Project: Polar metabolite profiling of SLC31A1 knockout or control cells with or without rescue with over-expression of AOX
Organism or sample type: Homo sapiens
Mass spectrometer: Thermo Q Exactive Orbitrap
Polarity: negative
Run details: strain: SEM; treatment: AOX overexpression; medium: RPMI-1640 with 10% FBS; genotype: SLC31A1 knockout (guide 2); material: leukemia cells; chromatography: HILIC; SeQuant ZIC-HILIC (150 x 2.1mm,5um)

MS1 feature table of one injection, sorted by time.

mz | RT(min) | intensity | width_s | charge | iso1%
426.990 | 2.01 | 1.3e5 | 28 | - | -
336.017 | 2.01 | 1.0e5 | 9 | - | -
192.049 | 2.02 | 9.4e5 | 27 | - | -
171.139 | 2.02 | 6.1e5 | 52 | - | -
165.041 | 2.02 | 4.2e5 | 46 | - | -
212.012 | 2.02 | 1.7e5 | 19 | - | -
153.992 | 2.02 | 1.2e5 | 18 | - | -
116.929 | 2.02 | 9.7e4 | 25 | - | -
198.954 | 2.02 | 7.7e4 | 10 | - | -
123.015 | 2.02 | 7.1e4 | 15 | - | -
379.073 | 2.04 | 7.2e4 | 21 | - | -
143.108 | 2.04 | 9.8e5 | 7 | 1 | 9
289.102 | 2.04 | 2.0e5 | 28 | 1 | 21
334.095 | 2.04 | 1.5e5 | 15 | - | -
770.060 | 2.04 | 1.2e5 | 12 | - | -
221.082 | 2.04 | 8.3e4 | 10 | - | -
154.004 | 2.04 | 7.9e4 | 7 | - | -
163.077 | 2.04 | 7.6e4 | 9 | - | -
173.009 | 2.04 | 6.9e4 | 19 | - | -
323.035 | 2.06 | 1.1e5 | 16 | - | -
272.050 | 2.06 | 6.7e4 | 16 | - | -
242.176 | 2.07 | 1.1e6 | 19 | 1 | 17
209.009 | 2.07 | 2.8e5 | 15 | - | -
197.996 | 2.07 | 1.7e5 | 16 | - | -
413.064 | 2.07 | 1.1e5 | 8 | - | -
199.983 | 2.07 | 8.7e4 | 12 | - | -
347.054 | 2.09 | 2.0e5 | 22 | - | -
272.063 | 2.09 | 1.8e5 | 15 | 1 | 17
378.024 | 2.09 | 1.5e5 | 16 | - | -
284.050 | 2.09 | 7.4e4 | 9 | - | -
135.030 | 2.09 | 4.2e5 | 10 | - | -
185.119 | 2.09 | 1.0e5 | 19 | - | -
142.999 | 2.09 | 7.6e4 | 28 | - | -
346.051 | 2.12 | 1.5e6 | 22 | - | -
147.020 | 2.12 | 8.3e5 | 4 | - | -
302.061 | 2.12 | 7.7e5 | 23 | 1 | 14
457.054 | 2.12 | 4.3e5 | 9 | 1 | 25
268.073 | 2.12 | 1.9e5 | 9 | - | -
295.898 | 2.12 | 1.6e5 | 13 | - | -
136.040 | 2.12 | 1.3e5 | 79 | - | -
182.038 | 2.12 | 1.3e5 | 22 | - | -
393.982 | 2.12 | 1.3e5 | 16 | - | -
154.996 | 2.12 | 9.3e4 | 16 | - | -
254.052 | 2.12 | 8.9e4 | 13 | - | -
378.812 | 2.12 | 7.9e4 | 4 | - | -
366.064 | 2.12 | 7.0e4 | 13 | - | -
129.092 | 2.14 | 9.4e5 | 22 | - | -
848.609 | 2.14 | 6.0e5 | 57 | 1 | 55
71.890 | 2.14 | 1.9e5 | 10 | - | -
122.991 | 2.14 | 1.4e5 | 12 | - | -
153.992 | 2.14 | 1.4e5 | 7 | - | -
448.307 | 2.14 | 1.3e5 | 15 | 1 | 32
153.023 | 2.14 | 1.2e5 | 12 | - | -
752.562 | 2.14 | 1.2e5 | 33 | - | -
185.987 | 2.14 | 8.8e4 | 13 | - | -
154.088 | 2.14 | 8.6e4 | 28 | - | -
561.970 | 2.14 | 7.7e4 | 9 | - | -
151.010 | 2.14 | 7.7e4 | 16 | - | -
438.992 | 2.14 | 6.7e4 | 13 | - | -
648.986 | 2.16 | 6.7e5 | 18 | 1 | 35
178.983 | 2.17 | 3.3e5 | 6 | - | -
148.987 | 2.17 | 3.2e5 | 6 | - | -
228.161 | 2.17 | 1.6e5 | 10 | - | -
213.186 | 2.17 | 1.1e5 | 34 | - | -
482.254 | 2.17 | 1.0e5 | 33 | - | -
87.045 | 2.17 | 9.9e4 | 49 | - | -
156.013 | 2.17 | 9.0e4 | 6 | - | -
84.009 | 2.17 | 8.1e4 | 9 | - | -
177.092 | 2.17 | 8.1e4 | 16 | - | -
744.559 | 2.19 | 3.4e5 | 46 | - | -
163.077 | 2.19 | 9.9e4 | 15 | - | -
182.046 | 2.22 | 4.3e5 | 10 | - | -
148.988 | 2.22 | 3.4e5 | 7 | - | -
213.964 | 2.22 | 1.6e5 | 12 | - | -
143.980 | 2.22 | 1.2e5 | 10 | - | -
168.984 | 2.22 | 1.0e5 | 15 | - | -
668.971 | 2.22 | 8.5e4 | 22 | - | -
229.959 | 2.22 | 6.7e4 | 4 | - | -
277.029 | 2.24 | 1.5e5 | 10 | 1 | 14
125.988 | 2.24 | 1.3e6 | 10 | - | -
647.991 | 2.24 | 1.3e6 | 13 | - | -
199.976 | 2.24 | 1.3e6 | 12 | 1 | 11
126.996 | 2.24 | 1.0e6 | 9 | 1 | 7
178.984 | 2.24 | 3.6e5 | 12 | - | -
127.985 | 2.24 | 3.6e5 | 15 | - | -
236.002 | 2.24 | 2.8e5 | 7 | - | -
503.980 | 2.24 | 1.9e5 | 9 | 1 | 23
141.092 | 2.24 | 1.0e5 | 10 | - | -
318.986 | 2.24 | 8.9e4 | 12 | - | -
172.958 | 2.24 | 8.1e4 | 7 | - | -
207.012 | 2.24 | 7.9e4 | 9 | - | -
222.015 | 2.24 | 6.9e4 | 6 | - | -
151.005 | 2.27 | 3.7e5 | 15 | - | -
177.031 | 2.27 | 3.5e5 | 35 | - | -
141.983 | 2.27 | 3.3e5 | 10 | - | -
197.013 | 2.27 | 3.1e5 | 10 | - | -
176.028 | 2.27 | 1.4e5 | 57 | - | -
223.980 | 2.27 | 1.1e5 | 51 | - | -
199.009 | 2.27 | 9.6e4 | 10 | - | -
312.996 | 2.27 | 9.5e4 | 6 | - | -
661.058 | 2.29 | 8.5e5 | 6 | 1 | 35
421.017 | 2.29 | 8.2e4 | 6 | - | -
115.076 | 2.29 | 1.3e6 | 15 | - | -
129.056 | 2.29 | 1.3e6 | 12 | 1 | 8
475.111 | 2.29 | 5.1e5 | 4 | 1 | 19
259.034 | 2.29 | 1.3e5 | 12 | - | -
185.119 | 2.29 | 1.1e5 | 26 | - | -
201.113 | 2.29 | 9.9e4 | 34 | - | -
482.757 | 2.29 | 8.6e4 | 4 | - | -
748.535 | 2.29 | 8.2e4 | 6 | - | -
119.025 | 2.29 | 7.9e4 | 7 | - | -
225.981 | 2.29 | 7.5e4 | 4 | - | -
497.093 | 2.31 | 9.9e4 | 7 | - | -
149.036 | 2.32 | 1.4e6 | 35 | 1 | 7
151.051 | 2.32 | 6.0e5 | 12 | - | -
136.054 | 2.32 | 4.4e5 | 10 | - | -
107.061 | 2.32 | 4.0e5 | 9 | - | -
133.041 | 2.32 | 3.3e5 | 24 | - | -
93.035 | 2.32 | 2.8e5 | 36 | - | -
137.024 | 2.32 | 2.5e5 | 15 | - | -
183.103 | 2.32 | 1.1e5 | 27 | - | -
112.040 | 2.32 | 8.9e4 | 7 | - | -
229.024 | 2.34 | 7.2e4 | 12 | - | -
381.981 | 2.34 | 2.4e5 | 10 | 1 | 24
123.010 | 2.34 | 1.8e5 | 10 | - | -
167.046 | 2.34 | 1.2e5 | 24 | - | -
182.987 | 2.34 | 1.1e5 | 15 | - | -
352.981 | 2.34 | 7.9e4 | 6 | - | -
178.984 | 2.37 | 4.4e5 | 9 | - | -
413.943 | 2.37 | 1.0e5 | 14 | - | -
173.082 | 2.37 | 6.9e4 | 8 | - | -
148.988 | 2.39 | 3.4e5 | 13 | - | -
151.001 | 2.39 | 1.8e5 | 18 | - | -
148.946 | 2.39 | 1.6e5 | 22 | - | -
96.977 | 2.39 | 1.5e5 | 49 | - | -
150.998 | 2.39 | 1.2e5 | 18 | - | -
435.033 | 2.39 | 1.0e5 | 5 | - | -
89.027 | 2.39 | 1.0e5 | 35 | - | -
306.967 | 2.39 | 8.2e4 | 18 | - | -
114.056 | 2.39 | 8.0e4 | 8 | - | -
199.982 | 2.39 | 7.7e4 | 8 | - | -
116.035 | 2.39 | 7.7e4 | 16 | - | -
380.057 | 2.39 | 6.9e4 | 14 | - | -
147.987 | 2.39 | 6.9e4 | 18 | - | -
178.929 | 2.42 | 1.6e5 | 18 | - | -
173.119 | 2.42 | 1.3e5 | 24 | - | -
146.025 | 2.42 | 1.0e5 | 36 | - | -
194.007 | 2.42 | 9.6e4 | 21 | - | -
147.057 | 2.44 | 5.1e5 | 36 | - | -
179.000 | 2.44 | 4.9e5 | 51 | - | -
123.010 | 2.47 | 2.1e5 | 9 | - | -
130.017 | 2.47 | 1.2e5 | 51 | - | -
210.023 | 2.47 | 9.0e4 | 15 | - | -
86.025 | 2.47 | 8.2e4 | 17 | - | -
121.998 | 2.47 | 7.4e4 | 26 | - | -
448.967 | 2.49 | 1.1e6 | 47 | - | -
261.937 | 2.49 | 7.6e5 | 14 | 1 | 10
148.988 | 2.49 | 3.6e5 | 26 | - | -
192.067 | 2.49 | 2.1e5 | 17 | - | -
570.041 | 2.49 | 1.3e5 | 27 | - | -
96.970 | 2.49 | 1.1e5 | 12 | - | -
147.067 | 2.49 | 9.3e4 | 9 | - | -
126.012 | 2.52 | 6.6e5 | 15 | - | -
151.005 | 2.52 | 4.8e5 | 57 | - | -
180.996 | 2.52 | 2.3e5 | 60 | - | -
128.009 | 2.52 | 2.1e5 | 17 | - | -
310.003 | 2.52 | 1.5e5 | 9 | - | -
151.040 | 2.52 | 1.1e5 | 14 | - | -
365.065 | 2.54 | 1.6e5 | 20 | - | -
149.004 | 2.54 | 1.0e5 | 21 | - | -
83.014 | 2.57 | 6.7e5 | 39 | - | -
149.994 | 2.57 | 3.7e5 | 67 | - | -
185.082 | 2.57 | 1.1e5 | 65 | - | -
163.077 | 2.57 | 8.4e4 | 18 | - | -
168.013 | 2.57 | 8.0e4 | 15 | - | -
469.957 | 2.57 | 8.0e4 | 30 | - | -
347.018 | 2.57 | 7.7e4 | 27 | - | -
148.999 | 2.59 | 4.1e5 | 33 | - | -
179.056 | 2.59 | 2.6e5 | 23 | - | -
149.042 | 2.59 | 2.2e5 | 35 | - | -
137.062 | 2.59 | 8.9e4 | 11 | - | -
153.031 | 2.59 | 8.6e4 | 17 | - | -
112.040 | 2.59 | 6.9e4 | 15 | - | -
364.061 | 2.62 | 9.2e5 | 20 | - | -
179.000 | 2.62 | 5.2e5 | 42 | - | -
222.015 | 2.62 | 9.3e4 | 5 | - | -
745.562 | 2.62 | 8.9e4 | 8 | - | -
154.087 | 2.62 | 8.8e4 | 21 | - | -
346.981 | 2.62 | 8.4e4 | 20 | - | -
116.014 | 2.62 | 8.3e4 | 12 | - | -
411.038 | 2.62 | 8.1e4 | 35 | - | -
408.005 | 2.62 | 7.7e4 | 14 | - | -
297.026 | 2.64 | 8.2e4 | 12 | - | -
449.970 | 2.64 | 2.2e5 | 51 | - | -
109.041 | 2.64 | 1.8e5 | 45 | - | -
84.009 | 2.64 | 1.7e5 | 38 | - | -
847.007 | 2.64 | 1.7e5 | 9 | - | -
112.999 | 2.64 | 1.1e5 | 17 | - | -
173.018 | 2.64 | 1.1e5 | 39 | - | -
149.045 | 2.64 | 1.1e5 | 6 | - | -
